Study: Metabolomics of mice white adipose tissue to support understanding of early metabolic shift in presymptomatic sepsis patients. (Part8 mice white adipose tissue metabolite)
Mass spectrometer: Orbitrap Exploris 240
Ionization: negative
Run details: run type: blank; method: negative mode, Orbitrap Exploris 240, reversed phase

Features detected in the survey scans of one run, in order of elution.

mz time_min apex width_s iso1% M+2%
476.088 9.27 3.9e4 3 - -
490.132 9.27 3.9e4 4 - -
744.784 9.27 3.8e4 16 - -
482.100 9.27 3.6e4 3 - -
472.071 9.27 3.4e4 3 - -
141.936 9.27 3.0e4 7 - -
75.009 9.27 2.7e4 13 - -
330.886 9.27 2.5e4 7 - -
480.103 9.28 1.1e5 5 - -
434.049 9.28 5.1e4 3 - -
444.092 9.28 4.8e4 3 - -
417.849 9.28 4.2e4 22 - -
380.922 9.28 3.7e4 34 - -
305.870 9.28 3.6e4 8 - -
130.984 9.28 3.1e4 26 - -
678.797 9.28 3.1e4 9 - -
353.200 9.28 2.7e4 3 - -
330.899 9.29 3.3e4 3 - -
414.851 9.29 3.3e4 12 - -
203.074 9.29 3.1e4 7 - -
147.942 9.30 3.8e4 94 - -
756.740 9.30 3.3e4 14 - -
327.180 9.30 3.2e4 9 - -
134.988 9.30 2.7e4 5 - -
477.779 9.30 2.7e4 13 - -
250.145 9.31 9.4e4 3 - -
355.849 9.31 3.1e4 7 - -
141.868 9.31 2.8e4 3 - -
306.908 9.31 2.5e4 3 - -
372.900 9.31 2.4e4 6 - -
371.292 9.32 5.2e4 3 - -
204.897 9.32 3.0e4 22 - -
152.978 9.32 2.7e4 5 - -
314.848 9.32 2.6e4 5 - -
526.774 9.32 2.4e4 5 - -
349.859 9.33 3.2e4 7 - -
320.833 9.33 3.0e4 9 - -
146.884 9.33 2.9e4 6 - -
402.851 9.33 2.5e4 4 - -
223.901 9.34 1.1e5 31 - -
132.923 9.34 3.6e4 3 - -
690.750 9.34 3.4e4 13 - -
114.949 9.34 3.2e4 14 - -
284.877 9.34 3.1e4 5 - -
679.705 9.34 2.9e4 9 - -
227.887 9.34 2.9e4 7 - -
181.907 9.34 2.7e4 5 - -
216.870 9.34 2.7e4 7 - -
766.696 9.34 2.7e4 4 - -
522.777 9.34 2.6e4 3 - -
544.818 9.36 4.8e4 20 - -
147.939 9.36 3.7e4 35 - -
204.974 9.36 2.3e4 6 - -
250.884 9.37 4.8e4 67 - -
624.708 9.37 4.2e4 35 - -
530.792 9.37 3.7e4 35 - -
342.854 9.37 3.2e4 4 - -
474.192 9.37 2.8e4 5 - -
175.962 9.38 5.5e4 11 - -
610.810 9.38 5.3e4 37 - -
238.858 9.38 4.2e4 35 - -
790.696 9.38 3.2e4 3 - -
299.824 9.38 3.2e4 8 - -
288.937 9.38 3.0e4 12 - -
462.878 9.39 9.5e4 44 - -
398.887 9.39 3.4e4 7 - -
319.890 9.39 3.4e4 9 - -
347.841 9.39 2.7e4 10 - -
126.905 9.39 2.3e4 10 - -
219.951 9.40 8.4e4 24 - -
102.934 9.40 7.7e4 7 - -
517.779 9.40 3.5e4 16 - -
136.906 9.40 2.7e4 7 - -
182.902 9.40 2.5e4 6 - -
666.766 9.40 2.5e4 3 - -
672.780 9.41 3.7e4 31 - -
141.936 9.41 2.8e4 3 - -
429.154 9.42 5.5e4 4 - -
189.940 9.42 3.7e4 22 - -
251.938 9.42 3.6e4 19 - -
468.816 9.42 3.4e4 9 - -
240.855 9.42 3.4e4 9 - -
119.033 9.42 2.3e4 5 - -
223.902 9.43 1.1e5 12 - -
361.166 9.43 1.0e5 3 - -
378.157 9.43 8.0e4 3 - -
579.812 9.43 3.3e4 5 - -
333.864 9.43 2.9e4 7 - -
203.074 9.43 2.7e4 5 - -
539.102 9.44 1.1e5 6 - -
492.195 9.44 5.6e4 9 - -
484.163 9.44 4.7e4 12 - -
496.790 9.44 4.2e4 9 - -
180.919 9.44 3.1e4 5 - -
473.117 9.44 2.9e4 4 - -
348.839 9.44 2.9e4 18 - -
260.902 9.44 2.8e4 7 - -
482.811 9.44 2.5e4 6 - -
410.162 9.45 8.1e4 9 - -
237.931 9.45 5.8e4 33 - -
